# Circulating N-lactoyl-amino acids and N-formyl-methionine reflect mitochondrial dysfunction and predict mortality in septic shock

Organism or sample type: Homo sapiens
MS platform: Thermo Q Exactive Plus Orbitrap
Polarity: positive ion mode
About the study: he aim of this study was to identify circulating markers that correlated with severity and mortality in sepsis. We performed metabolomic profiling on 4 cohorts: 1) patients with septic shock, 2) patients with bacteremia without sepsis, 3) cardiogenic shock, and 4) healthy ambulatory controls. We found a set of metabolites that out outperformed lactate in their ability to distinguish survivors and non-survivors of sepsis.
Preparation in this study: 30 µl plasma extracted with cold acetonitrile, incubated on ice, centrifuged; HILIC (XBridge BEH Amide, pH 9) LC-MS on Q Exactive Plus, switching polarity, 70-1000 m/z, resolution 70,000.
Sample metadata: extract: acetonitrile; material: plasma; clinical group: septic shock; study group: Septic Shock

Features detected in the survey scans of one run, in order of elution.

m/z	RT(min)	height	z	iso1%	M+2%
187.108	3.00	1.0e5	-	-	-
219.066	3.00	1.0e5	-	-	-
141.139	3.00	1.0e5	-	-	-
581.703	3.00	9.1e4	-	-	-
409.147	3.00	8.8e4	-	-	-
210.114	3.00	8.6e4	-	-	-
552.352	3.00	7.7e4	-	-	-
344.243	3.00	7.6e4	-	-	-
129.066	3.00	7.5e4	-	-	-
154.061	3.02	1.2e6	1	6	-
308.085	3.02	8.5e5	1	12	-
415.304	3.02	3.3e5	-	-	-
587.182	3.02	3.2e5	1	23	-
136.062	3.02	2.8e5	-	-	-
370.064	3.02	2.6e5	1	15	-
204.102	3.02	2.4e5	-	-	-
343.141	3.02	2.2e5	1	16	-
75.055	3.02	1.5e5	-	-	-
479.229	3.02	1.5e5	-	-	-
326.038	3.02	1.5e5	-	-	-
173.043	3.02	1.2e5	-	-	-
292.023	3.02	1.1e5	-	-	-
430.295	3.02	9.6e4	-	-	-
567.027	3.02	9.5e4	3	80	-
386.124	3.02	8.7e4	-	-	-
315.134	3.02	8.4e4	-	-	-
590.182	3.02	8.2e4	-	-	-
193.122	3.02	7.7e4	-	-	-
475.171	3.02	7.7e4	-	-	-
285.124	3.02	7.5e4	-	-	-
178.086	3.02	7.3e4	-	-	-
321.060	3.04	1.2e6	1	12	7
583.255	3.04	1.1e6	1	39	-
137.071	3.04	7.9e5	-	-	-
341.157	3.04	5.8e5	1	11	-
100.112	3.04	1.5e5	-	-	-
152.059	3.04	8.5e4	-	-	-
130.050	3.04	8.1e4	-	-	-
183.088	3.06	2.9e5	-	-	-
243.084	3.06	7.9e4	-	-	-
172.133	3.08	4.1e5	1	11	-
280.115	3.08	2.4e5	-	-	-
295.106	3.08	1.7e5	-	-	-
759.287	3.08	1.3e5	1	45	-
279.132	3.10	1.4e6	1	14	-
257.150	3.10	1.2e6	1	13	-
202.047	3.10	3.4e5	-	-	-
261.098	3.10	2.3e5	-	-	-
359.124	3.10	1.7e5	-	-	-
199.001	3.10	1.5e5	-	-	-
174.103	3.10	1.3e5	-	-	-
315.203	3.10	9.4e4	-	-	-
291.132	3.10	9.0e4	-	-	-
219.080	3.10	8.7e4	-	-	-
402.285	3.10	8.6e4	-	-	-
224.029	3.12	1.2e6	1	9	-
392.123	3.12	9.4e5	1	17	-
403.088	3.12	5.0e5	1	20	-
240.003	3.12	2.3e5	-	-	-
226.069	3.12	2.3e5	-	-	-
181.061	3.12	2.3e5	-	-	-
408.097	3.12	2.0e5	-	-	-
74.060	3.12	1.9e5	-	-	-
313.085	3.12	1.7e5	-	-	-
407.131	3.12	1.6e5	-	-	-
104.992	3.12	1.5e5	-	-	-
174.998	3.12	1.5e5	-	-	-
83.278	3.12	1.3e5	-	-	-
285.076	3.12	1.0e5	-	-	-
303.087	3.12	9.3e4	-	-	-
238.093	3.12	8.9e4	-	-	-
126.066	3.12	7.5e4	-	-	-
247.144	3.14	4.3e5	1	14	-
425.069	3.14	2.5e5	-	-	-
138.055	3.14	2.4e5	-	-	-
313.133	3.14	1.3e5	-	-	-
428.194	3.14	1.2e5	-	-	-
441.043	3.14	7.4e4	-	-	-
139.042	3.16	9.2e5	-	-	-
257.113	3.16	6.7e5	-	-	-
313.143	3.16	2.4e5	-	-	-
186.076	3.16	1.5e5	-	-	-
396.162	3.18	8.3e5	-	-	-
124.087	3.18	4.0e5	-	-	-
274.201	3.18	3.3e5	-	-	-
303.108	3.18	2.9e5	-	-	-
625.729	3.18	1.8e5	-	-	-
370.172	3.20	1.2e6	-	-	-
463.115	3.20	2.7e5	-	-	-
332.243	3.22	7.9e5	1	21	-
265.081	3.22	2.1e5	-	-	-
391.284	3.22	1.9e5	-	-	-
100.076	3.24	1.5e6	-	-	-
114.733	3.24	1.3e6	-	-	-
113.405	3.24	1.3e6	-	-	-
152.022	3.24	1.2e6	-	-	-
307.065	3.24	1.1e6	-	-	-
99.043	3.24	5.7e5	-	-	-
484.203	3.24	4.8e5	-	-	-
227.086	3.24	4.7e5	-	-	-
